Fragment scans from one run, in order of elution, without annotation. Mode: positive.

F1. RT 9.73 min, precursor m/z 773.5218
184.0524 ... 100 | 773.5219 ... 88 | 497.3042 ... 11 | 771.6114 ... 10 | 355.0620 ... 7 | 771.5668 ... 7 | 517.2749 ... 6 | 770.5997 ... 5 | 185.0563 ... 5 | 770.5451 ... 5 | 672.4381 ... 4 | 299.0499 ... 4 | 156.0774 ... 4 | 359.0220 ... 4 | 498.3066 ... 4 | 223.0466 ... 2 | 429.0808 ... 2 | 552.5026 ... 2

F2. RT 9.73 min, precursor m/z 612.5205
612.5200 ... 100 | 297.1940 ... 21 | 188.0239 ... 19 | 355.1786 ... 16 | 609.4166 ... 16 | 84.9944 ... 13 | 610.4385 ... 8 | 353.1628 ... 8 | 577.3832 ... 7 | 359.2125 ... 6 | 591.4006 ... 6 | 338.1730 ... 5 | 610.5047 ... 5 | 592.4088 ... 5 | 356.1833 ... 5 | 195.1534 ... 5 | 337.1682 ... 4 | 189.0295 ... 4

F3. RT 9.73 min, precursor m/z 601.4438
599.4592 ... 100 | 601.4446 ... 79 | 598.4521 ... 55 | 289.1640 ... 25 | 343.2143 ... 21 | 344.2187 ... 11 | 345.1982 ... 9 | 313.2636 ... 7 | 341.1992 ... 7 | 345.2263 ... 6 | 343.1806 ... 5 | 163.0524 ... 5 | 177.0689 ... 4 | 337.1694 ... 4 | 347.2124 ... 4 | 499.3761 ... 4 | 171.0950 ... 4 | 95.0530 ... 4

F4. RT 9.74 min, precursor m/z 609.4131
609.4144 ... 100 | 188.0232 ... 80 | 297.1931 ... 71 | 84.9947 ... 58 | 607.4279 ... 43 | 577.3861 ... 37 | 337.1679 ... 34 | 353.1595 ... 33 | 355.1783 ... 32 | 338.1755 ... 32 | 606.4664 ... 23 | 591.4040 ... 21 | 339.1804 ... 21 | 578.3893 ... 20 | 177.1415 ... 19 | 195.1549 ... 18 | 592.4089 ... 16 | 144.0749 ... 16

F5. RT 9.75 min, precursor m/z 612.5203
612.5191 ... 100 | 297.1937 ... 28 | 84.9944 ... 17 | 609.4241 ... 11 | 610.4414 ... 8 | 355.1777 ... 8 | 177.1423 ... 7 | 298.1971 ... 7 | 269.1617 ... 5 | 610.5007 ... 5 | 357.1946 ... 5 | 144.0761 ... 5 | 355.2153 ... 4 | 195.1544 ... 4 | 121.0734 ... 4 | 107.0553 ... 3 | 95.0528 ... 3 | 188.0219 ... 3

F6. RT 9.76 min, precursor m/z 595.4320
593.4169 ... 100 | 595.4309 ... 91 | 339.1828 ... 61 | 337.1675 ... 39 | 340.1873 ... 14 | 343.2161 ... 14 | 341.1981 ... 11 | 338.1718 ... 11 | 325.2025 ... 7 | 163.0524 ... 4 | 323.1866 ... 3 | 592.4747 ... 3 | 342.2045 ... 3 | 133.0742 ... 3 | 313.2019 ... 3 | 310.2986 ... 3 | 592.5301 ... 2 | 497.4010 ... 2

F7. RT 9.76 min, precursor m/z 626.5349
626.5368 ... 100 | 624.5186 ... 70 | 623.0326 ... 38 | 311.2115 ... 19 | 623.4364 ... 18 | 84.9942 ... 18 | 624.0347 ... 17 | 624.4496 ... 14 | 371.2131 ... 12 | 341.1995 ... 8 | 369.1978 ... 8 | 144.0768 ... 8 | 171.0418 ... 7 | 209.1714 ... 6 | 541.0082 ... 6 | 373.1872 ... 6 | 355.1777 ... 5 | 207.1544 ... 5

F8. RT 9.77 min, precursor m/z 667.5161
147.9883 ... 100 | 667.5145 ... 95 | 560.5009 ... 73 | 542.4885 ... 73 | 543.4941 ... 28 | 561.5060 ... 26 | 665.4819 ... 25 | 261.0956 ... 14 | 129.9743 ... 13 | 558.4795 ... 13 | 317.2016 ... 11 | 355.1798 ... 10 | 339.1832 ... 10 | 540.4743 ... 9 | 416.2524 ... 9 | 664.5495 ... 8 | 664.5049 ... 8 | 559.4929 ... 8

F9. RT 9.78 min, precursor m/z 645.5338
520.5062 ... 100 | 502.4952 ... 90 | 264.2542 ... 82 | 503.4996 ... 39 | 521.5100 ... 38 | 280.2513 ... 31 | 265.2581 ... 18 | 643.4907 ... 13 | 518.4897 ... 13 | 500.4797 ... 12 | 522.5144 ... 7 | 281.2537 ... 7 | 262.2381 ... 6 | 256.2487 ... 5 | 519.4955 ... 5 | 504.5047 ... 5 | 135.0904 ... 5 | 501.4821 ... 5

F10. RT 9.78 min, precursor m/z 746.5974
184.0524 ... 100 | 428.3679 ... 32 | 746.5949 ... 22 | 429.3706 ... 9 | 196.0749 ... 7 | 744.5903 ... 6 | 185.0558 ... 6 | 490.3481 ... 5 | 369.2931 ... 2

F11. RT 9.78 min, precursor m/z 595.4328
595.4327 ... 100 | 593.4167 ... 66 | 339.1830 ... 43 | 337.1665 ... 26 | 341.1978 ... 16 | 325.2037 ... 15 | 343.2135 ... 9 | 340.1854 ... 8 | 579.4314 ... 4 | 338.1658 ... 4 | 309.1712 ... 4 | 342.1992 ... 4 | 326.2065 ... 4 | 161.1074 ... 3 | 497.3902 ... 3 | 483.3734 ... 3 | 497.3628 ... 3 | 592.4828 ... 2

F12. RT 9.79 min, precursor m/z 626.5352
626.5345 ... 100 | 624.5189 ... 80 | 623.4294 ... 46 | 623.0315 ... 44 | 624.4340 ... 32 | 84.9947 ... 21 | 311.2102 ... 19 | 624.0328 ... 16 | 209.1705 ... 10 | 371.2131 ... 9 | 144.0761 ... 8 | 341.1955 ... 8 | 373.2325 ... 7 | 309.1931 ... 6 | 355.1805 ... 6 | 189.1449 ... 6 | 541.0073 ... 5 | 171.0411 ... 5

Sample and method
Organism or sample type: Lobophytum sp.
Mass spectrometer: maXis
Study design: Extracts of soft corals of the genus Lobophytum collected at Sabang Island were profiled by LC-MS/MS for diterpenes (cembranoids) and analysed by molecular networking.
Material: soft coral extract
Dataset: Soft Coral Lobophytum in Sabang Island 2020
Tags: Soft Coral, Diterpene, Cembranoids
